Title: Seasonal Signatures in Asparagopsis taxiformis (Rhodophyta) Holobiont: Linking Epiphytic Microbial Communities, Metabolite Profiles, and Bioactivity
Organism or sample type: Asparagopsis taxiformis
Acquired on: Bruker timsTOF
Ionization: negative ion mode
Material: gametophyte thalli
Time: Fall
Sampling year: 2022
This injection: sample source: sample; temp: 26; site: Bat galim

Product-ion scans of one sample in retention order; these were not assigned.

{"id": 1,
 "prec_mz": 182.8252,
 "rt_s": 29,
 "m_z": [182.8253,180.8274,124.9926,126.9059,101.0036,102.9765,126.9862,178.9032,113.6980,140.0196],
 "abundance": [100,31,10,9,3,3,3,2,2,2]}

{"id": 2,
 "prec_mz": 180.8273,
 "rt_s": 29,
 "m_z": [180.8276],
 "abundance": [100]}

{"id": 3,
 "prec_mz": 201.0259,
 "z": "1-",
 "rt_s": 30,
 "m_z": [157.0366,113.0457,201.0262,158.0353],
 "abundance": [100,90,37,34]}

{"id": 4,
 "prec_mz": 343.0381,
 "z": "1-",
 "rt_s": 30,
 "m_z": [201.0258,126.9062,157.0360,180.8278,182.8238,218.8320,198.8845,202.0260,204.9344,204.0503],
 "abundance": [100,25,17,16,15,14,13,13,8,8]}

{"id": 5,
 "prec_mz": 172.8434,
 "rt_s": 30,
 "m_z": [128.8932,126.8955,172.8428,130.8892,130.0885,170.8483,134.0479,114.0213,152.7057,110.9405],
 "abundance": [100,96,70,30,25,19,15,13,11,8]}

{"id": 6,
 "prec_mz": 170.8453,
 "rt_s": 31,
 "m_z": [128.8934,126.8959,170.8452,134.0479,146.3574,153.0080,135.0296,130.0876],
 "abundance": [100,71,20,13,9,9,7,6]}

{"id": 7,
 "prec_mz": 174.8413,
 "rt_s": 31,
 "m_z": [128.8927,172.8422,174.8398,126.9043,130.8916,134.0462],
 "abundance": [100,48,16,10,9,8]}

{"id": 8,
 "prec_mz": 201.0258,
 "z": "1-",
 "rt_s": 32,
 "m_z": [157.0355,158.0370,113.0434,111.0086],
 "abundance": [100,36,25,22]}

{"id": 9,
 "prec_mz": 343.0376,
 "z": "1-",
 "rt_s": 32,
 "m_z": [201.0256,202.0262,157.0359,126.9052,182.8260,200.8832,200.8781,203.0258,202.9863,159.0336],
 "abundance": [100,20,14,9,7,5,4,4,4,4]}

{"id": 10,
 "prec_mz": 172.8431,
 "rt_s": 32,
 "m_z": [128.8928,172.8443],
 "abundance": [100,18]}

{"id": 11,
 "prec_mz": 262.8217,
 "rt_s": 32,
 "m_z": [126.9049,218.8316,220.8299,180.8274,172.8428,176.9413,136.9860],
 "abundance": [100,59,10,2,2,1,1]}

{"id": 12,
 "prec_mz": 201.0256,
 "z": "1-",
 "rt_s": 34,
 "m_z": [157.0363,113.0453,115.0254],
 "abundance": [100,27,11]}

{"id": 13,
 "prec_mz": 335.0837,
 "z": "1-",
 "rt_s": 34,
 "m_z": [141.0031,275.0625,170.9770,101.0245,126.9058,275.0312,119.0345,182.8255],
 "abundance": [100,80,48,45,39,29,28,27]}

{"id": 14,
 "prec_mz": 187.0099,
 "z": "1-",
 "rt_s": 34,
 "m_z": [159.0155,143.0204],
 "abundance": [100,89]}

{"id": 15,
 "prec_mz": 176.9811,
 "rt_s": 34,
 "m_z": [132.9921],
 "abundance": [100]}

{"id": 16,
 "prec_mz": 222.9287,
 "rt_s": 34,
 "m_z": [141.0163],
 "abundance": [100]}

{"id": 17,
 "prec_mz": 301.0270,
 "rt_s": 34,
 "m_z": [159.0150,201.0268,218.0068,126.9037,157.0367,180.8279,115.0270,136.8794,160.0179],
 "abundance": [100,44,32,28,25,21,17,16,16]}

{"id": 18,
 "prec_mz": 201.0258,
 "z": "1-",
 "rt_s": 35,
 "m_z": [157.0350,113.0466,158.0376,114.0477],
 "abundance": [100,16,9,9]}

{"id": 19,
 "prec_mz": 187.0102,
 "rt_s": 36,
 "m_z": [141.0037,143.0211,142.0066],
 "abundance": [100,93,30]}

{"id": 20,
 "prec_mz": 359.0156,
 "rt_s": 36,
 "m_z": [217.0025,201.0278,173.0163,276.9813,232.9378,194.8963,138.9704],
 "abundance": [100,28,21,14,12,9,8]}

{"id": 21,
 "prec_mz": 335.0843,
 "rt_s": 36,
 "m_z": [141.0051,275.0590,253.0879,293.0746,126.9062,253.0958,173.0288,192.9570,101.0228],
 "abundance": [100,58,45,42,39,37,29,29,28]}

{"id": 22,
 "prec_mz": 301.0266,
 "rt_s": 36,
 "m_z": [159.0154,143.9873,198.8812,138.8744,174.0162,160.0187,126.9056,119.0349],
 "abundance": [100,51,49,43,43,37,33,32]}

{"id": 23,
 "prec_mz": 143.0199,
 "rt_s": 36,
 "m_z": [142.9158],
 "abundance": [100]}

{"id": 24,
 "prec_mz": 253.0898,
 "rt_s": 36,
 "m_z": [101.0251,113.0223,119.0364,126.9066,175.0614],
 "abundance": [100,55,52,28,26]}

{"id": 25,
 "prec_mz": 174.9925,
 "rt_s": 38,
 "m_z": [174.8392],
 "abundance": [100]}

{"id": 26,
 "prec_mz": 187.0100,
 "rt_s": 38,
 "m_z": [141.0049,143.0201,144.0201],
 "abundance": [100,92,55]}

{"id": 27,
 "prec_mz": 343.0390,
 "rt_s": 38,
 "m_z": [201.0253,202.0259,126.9059,157.0369,187.0083,198.8858,203.0284,202.9861],
 "abundance": [100,21,11,11,6,5,5,5]}

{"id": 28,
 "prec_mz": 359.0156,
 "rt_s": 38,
 "m_z": [217.0052,201.0266,173.0146,174.9940,203.0240,157.0346,168.0656,276.9299],
 "abundance": [100,51,26,19,19,16,13,13]}

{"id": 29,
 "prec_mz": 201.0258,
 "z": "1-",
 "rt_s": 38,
 "m_z": [157.0355,113.0465,201.0262],
 "abundance": [100,46,18]}

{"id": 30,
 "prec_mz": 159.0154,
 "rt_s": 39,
 "m_z": [115.0259],
 "abundance": [100]}

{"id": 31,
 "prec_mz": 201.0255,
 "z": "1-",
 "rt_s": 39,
 "m_z": [157.0365,113.0453,201.0274,158.0400],
 "abundance": [100,31,15,12]}

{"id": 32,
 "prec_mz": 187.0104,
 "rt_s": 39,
 "m_z": [143.0214],
 "abundance": [100]}

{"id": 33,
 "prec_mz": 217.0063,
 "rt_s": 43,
 "m_z": [174.9930,156.9811,173.0146,172.8439,134.0459,175.9934,112.9912],
 "abundance": [100,63,42,16,12,12,11]}

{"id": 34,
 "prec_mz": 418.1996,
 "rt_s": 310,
 "m_z": [418.1962,294.9018,190.0982],
 "abundance": [100,95,86]}

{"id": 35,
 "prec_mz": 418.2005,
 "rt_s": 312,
 "m_z": [418.1945,163.0907,190.1014],
 "abundance": [100,94,42]}

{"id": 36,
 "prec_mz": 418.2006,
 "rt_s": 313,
 "m_z": [418.2001],
 "abundance": [100]}

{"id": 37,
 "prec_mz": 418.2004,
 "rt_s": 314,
 "m_z": [418.2022,163.0856],
 "abundance": [100,53]}

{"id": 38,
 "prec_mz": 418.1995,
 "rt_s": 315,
 "m_z": [418.1987,190.1004],
 "abundance": [100,55]}

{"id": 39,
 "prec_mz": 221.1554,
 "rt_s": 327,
 "m_z": [221.1553,156.9418],
 "abundance": [100,35]}

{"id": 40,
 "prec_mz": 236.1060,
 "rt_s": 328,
 "m_z": [192.1162,177.0954],
 "abundance": [100,89]}

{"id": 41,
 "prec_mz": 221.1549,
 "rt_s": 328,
 "m_z": [221.1551,205.1237],
 "abundance": [100,30]}

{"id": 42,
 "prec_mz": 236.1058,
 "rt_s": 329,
 "m_z": [192.1172,177.0916],
 "abundance": [100,87]}

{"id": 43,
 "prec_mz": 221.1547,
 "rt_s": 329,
 "m_z": [221.1553,220.1499],
 "abundance": [100,93]}

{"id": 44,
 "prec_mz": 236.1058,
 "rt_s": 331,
 "m_z": [177.0935,219.0801],
 "abundance": [100,74]}

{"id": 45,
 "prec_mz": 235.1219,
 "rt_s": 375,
 "m_z": [177.0927,235.1203,207.1401,178.0958],
 "abundance": [100,41,28,22]}

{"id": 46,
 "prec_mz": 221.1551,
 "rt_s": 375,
 "m_z": [221.1531,182.9217],
 "abundance": [100,38]}

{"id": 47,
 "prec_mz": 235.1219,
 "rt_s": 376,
 "m_z": [177.0914,235.1200,168.9498,207.1401],
 "abundance": [100,50,24,24]}

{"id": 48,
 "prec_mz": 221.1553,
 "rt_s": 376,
 "m_z": [221.1555,182.9200],
 "abundance": [100,25]}

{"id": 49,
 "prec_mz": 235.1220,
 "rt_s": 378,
 "m_z": [177.0909,235.1208,218.0961,220.1023],
 "abundance": [100,52,47,41]}

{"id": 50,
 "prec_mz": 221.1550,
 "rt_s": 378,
 "m_z": [221.1546,138.9105],
 "abundance": [100,16]}

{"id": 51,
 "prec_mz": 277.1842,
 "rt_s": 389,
 "m_z": [277.1841],
 "abundance": [100]}

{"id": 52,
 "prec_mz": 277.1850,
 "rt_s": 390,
 "m_z": [277.1884,277.1820,150.7748],
 "abundance": [100,69,39]}

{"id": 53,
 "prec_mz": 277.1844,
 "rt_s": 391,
 "m_z": [277.1869],
 "abundance": [100]}

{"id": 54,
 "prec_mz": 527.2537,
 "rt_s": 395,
 "m_z": [527.2567,404.3503],
 "abundance": [100,6]}

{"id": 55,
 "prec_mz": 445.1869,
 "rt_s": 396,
 "m_z": [445.2337],
 "abundance": [100]}

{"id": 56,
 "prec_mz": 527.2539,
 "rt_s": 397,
 "m_z": [527.2546],
 "abundance": [100]}

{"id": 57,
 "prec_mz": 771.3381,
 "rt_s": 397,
 "m_z": [265.1091,145.0495,266.1101,205.0874,146.0542],
 "abundance": [100,24,13,10,7]}

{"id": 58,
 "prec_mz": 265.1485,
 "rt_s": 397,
 "m_z": [265.1466],
 "abundance": [100]}

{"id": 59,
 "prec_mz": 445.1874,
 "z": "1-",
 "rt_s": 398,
 "m_z": [168.9955],
 "abundance": [100]}

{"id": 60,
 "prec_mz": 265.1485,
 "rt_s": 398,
 "m_z": [265.1467,182.9208,156.9407],
 "abundance": [100,20,20]}

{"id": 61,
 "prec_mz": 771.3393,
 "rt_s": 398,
 "m_z": [265.1086,145.0493,266.1138,115.0386,283.1180,119.0499],
 "abundance": [100,47,21,16,14,14]}

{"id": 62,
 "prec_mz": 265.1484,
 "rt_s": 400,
 "m_z": [265.1498],
 "abundance": [100]}

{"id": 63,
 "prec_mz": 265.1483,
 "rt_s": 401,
 "m_z": [265.1466,265.1330],
 "abundance": [100,15]}

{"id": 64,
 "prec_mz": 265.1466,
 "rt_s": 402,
 "m_z": [265.1464],
 "abundance": [100]}

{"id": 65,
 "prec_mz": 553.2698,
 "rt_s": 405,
 "m_z": [553.2712,152.9953],
 "abundance": [100,15]}

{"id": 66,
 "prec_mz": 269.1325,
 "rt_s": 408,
 "m_z": [269.2094,269.1330],
 "abundance": [100,88]}

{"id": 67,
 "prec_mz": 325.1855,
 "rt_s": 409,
 "m_z": [325.1854],
 "abundance": [100]}

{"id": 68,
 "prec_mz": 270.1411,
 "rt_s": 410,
 "m_z": [270.1406,188.9406],
 "abundance": [100,43]}

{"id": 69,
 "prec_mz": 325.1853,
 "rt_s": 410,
 "m_z": [325.1846],
 "abundance": [100]}

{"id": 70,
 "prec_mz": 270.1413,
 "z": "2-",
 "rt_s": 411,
 "m_z": [270.1412,188.9396,443.3185,228.9335,498.5944,162.9591,210.0951,206.9503],
 "abundance": [100,21,9,6,4,3,3,3]}

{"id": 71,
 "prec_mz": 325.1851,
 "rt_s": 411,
 "m_z": [325.1855],
 "abundance": [100]}

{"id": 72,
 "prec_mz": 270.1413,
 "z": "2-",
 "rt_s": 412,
 "m_z": [270.1414,443.3207,188.9380,444.3190,271.6436,228.9315,206.9418],
 "abundance": [100,23,11,6,5,5,5]}

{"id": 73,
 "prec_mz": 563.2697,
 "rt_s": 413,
 "m_z": [563.2721],
 "abundance": [100]}

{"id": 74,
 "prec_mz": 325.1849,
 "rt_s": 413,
 "m_z": [325.1852,254.0201],
 "abundance": [100,12]}

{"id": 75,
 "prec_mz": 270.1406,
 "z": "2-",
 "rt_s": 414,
 "m_z": [270.1407,443.3210,188.9406,475.1523,206.9510,444.3232],
 "abundance": [100,22,12,6,5,5]}

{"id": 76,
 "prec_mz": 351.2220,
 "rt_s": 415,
 "m_z": [351.2224,244.9601],
 "abundance": [100,7]}

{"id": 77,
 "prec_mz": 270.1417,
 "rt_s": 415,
 "m_z": [270.1410],
 "abundance": [100]}

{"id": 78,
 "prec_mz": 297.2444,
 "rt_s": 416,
 "m_z": [183.1390,297.2417,279.2321,100.9760],
 "abundance": [100,79,14,14]}

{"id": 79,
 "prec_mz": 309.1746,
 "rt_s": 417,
 "m_z": [309.1704],
 "abundance": [100]}

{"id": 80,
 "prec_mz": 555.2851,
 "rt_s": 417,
 "m_z": [555.2856,475.3430],
 "abundance": [100,15]}

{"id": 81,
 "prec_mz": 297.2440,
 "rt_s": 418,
 "m_z": [183.1387,297.2463,279.2355,116.9489,184.1398],
 "abundance": [100,54,17,11,10]}

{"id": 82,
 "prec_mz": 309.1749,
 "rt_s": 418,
 "m_z": [309.1743,188.9390],
 "abundance": [100,16]}

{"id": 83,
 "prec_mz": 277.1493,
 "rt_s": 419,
 "m_z": [277.1472],
 "abundance": [100]}

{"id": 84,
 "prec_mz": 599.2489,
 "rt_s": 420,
 "m_z": [423.1820,246.9938,321.0276,303.0161],
 "abundance": [100,59,36,29]}

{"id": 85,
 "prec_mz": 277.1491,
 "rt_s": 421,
 "m_z": [277.1442],
 "abundance": [100]}

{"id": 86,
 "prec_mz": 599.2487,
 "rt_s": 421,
 "m_z": [423.1778,381.1639,153.9863,122.9749,303.0157,424.1797,582.2388,206.9758,204.9803,204.9773],
 "abundance": [100,53,41,39,38,38,35,34,31,29]}

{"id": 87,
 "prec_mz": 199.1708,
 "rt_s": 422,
 "m_z": [199.1717],
 "abundance": [100]}

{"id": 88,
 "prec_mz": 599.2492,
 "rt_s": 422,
 "m_z": [423.1808,204.9803,182.9939,321.0259,303.0160,381.1711,575.0527,164.9881,465.1903,304.0196],
 "abundance": [100,64,49,43,39,36,34,33,29,28]}

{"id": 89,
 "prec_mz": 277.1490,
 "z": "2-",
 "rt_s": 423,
 "m_z": [277.1488,457.3348,278.6500,458.3460,458.4640],
 "abundance": [100,9,5,3,2]}

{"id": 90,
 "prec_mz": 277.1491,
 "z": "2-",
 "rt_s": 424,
 "m_z": [277.1494,457.3344,278.6559,472.2361,458.3354,459.3369,279.1512],
 "abundance": [100,11,5,3,2,2,2]}

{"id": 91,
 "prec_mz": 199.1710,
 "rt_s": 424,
 "m_z": [199.1715],
 "abundance": [100]}

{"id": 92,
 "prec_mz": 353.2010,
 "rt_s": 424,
 "m_z": [353.1993,352.2279],
 "abundance": [100,13]}

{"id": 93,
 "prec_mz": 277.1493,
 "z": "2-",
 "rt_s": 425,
 "m_z": [277.1490,457.3377,278.6518,458.3414,274.1818],
 "abundance": [100,9,4,4,2]}

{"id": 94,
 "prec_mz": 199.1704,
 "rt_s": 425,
 "m_z": [199.1706],
 "abundance": [100]}

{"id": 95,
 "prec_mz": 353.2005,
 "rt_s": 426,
 "m_z": [353.2017,158.6282],
 "abundance": [100,27]}

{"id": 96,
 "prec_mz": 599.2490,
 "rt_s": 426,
 "m_z": [423.1817,204.9814,424.1870,246.9906,303.0145,126.9051,381.1709,200.9866],
 "abundance": [100,56,41,40,39,37,33,29]}

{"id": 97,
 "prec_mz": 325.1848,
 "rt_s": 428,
 "m_z": [325.1849,183.0116],
 "abundance": [100,12]}

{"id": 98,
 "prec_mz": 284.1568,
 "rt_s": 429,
 "m_z": [284.1611],
 "abundance": [100]}

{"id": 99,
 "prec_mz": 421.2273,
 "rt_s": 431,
 "m_z": [421.2258],
 "abundance": [100]}

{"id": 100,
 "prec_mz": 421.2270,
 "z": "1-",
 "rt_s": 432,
 "m_z": [421.2282,227.1264],
 "abundance": [100,11]}

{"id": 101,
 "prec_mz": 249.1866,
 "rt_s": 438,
 "m_z": [123.1173],
 "abundance": [100]}

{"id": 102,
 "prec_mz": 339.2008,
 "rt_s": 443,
 "m_z": [339.2018,267.5950],
 "abundance": [100,6]}

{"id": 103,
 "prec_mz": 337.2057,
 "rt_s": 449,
 "m_z": [337.2061],
 "abundance": [100]}

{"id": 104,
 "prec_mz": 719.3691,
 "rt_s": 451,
 "m_z": [719.3716],
 "abundance": [100]}

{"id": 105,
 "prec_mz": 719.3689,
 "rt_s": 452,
 "m_z": [719.3686],
 "abundance": [100]}

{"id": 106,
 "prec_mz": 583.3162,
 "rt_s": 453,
 "m_z": [583.3182],
 "abundance": [100]}

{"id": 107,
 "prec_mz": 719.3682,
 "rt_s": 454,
 "m_z": [719.3656],
 "abundance": [100]}

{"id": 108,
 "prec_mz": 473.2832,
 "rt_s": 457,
 "m_z": [473.2843,473.2610],
 "abundance": [100,32]}

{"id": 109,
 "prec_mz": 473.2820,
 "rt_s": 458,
 "m_z": [473.2797],
 "abundance": [100]}

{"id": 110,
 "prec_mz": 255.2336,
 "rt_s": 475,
 "m_z": [255.2338],
 "abundance": [100]}

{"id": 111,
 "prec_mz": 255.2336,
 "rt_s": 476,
 "m_z": [255.2340],
 "abundance": [100]}

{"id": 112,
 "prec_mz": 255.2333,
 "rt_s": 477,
 "m_z": [255.2326],
 "abundance": [100]}

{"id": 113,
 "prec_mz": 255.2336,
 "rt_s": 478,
 "m_z": [255.2344],
 "abundance": [100]}

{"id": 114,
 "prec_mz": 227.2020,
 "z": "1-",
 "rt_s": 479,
 "m_z": [227.2022],
 "abundance": [100]}

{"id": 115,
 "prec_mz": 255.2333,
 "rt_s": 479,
 "m_z": [255.2328],
 "abundance": [100]}

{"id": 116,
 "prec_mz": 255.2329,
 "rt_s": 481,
 "m_z": [255.2335],
 "abundance": [100]}

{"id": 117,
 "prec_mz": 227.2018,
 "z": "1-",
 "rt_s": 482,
 "m_z": [227.2015],
 "abundance": [100]}

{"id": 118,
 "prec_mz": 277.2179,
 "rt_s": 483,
 "m_z": [277.2130],
 "abundance": [100]}
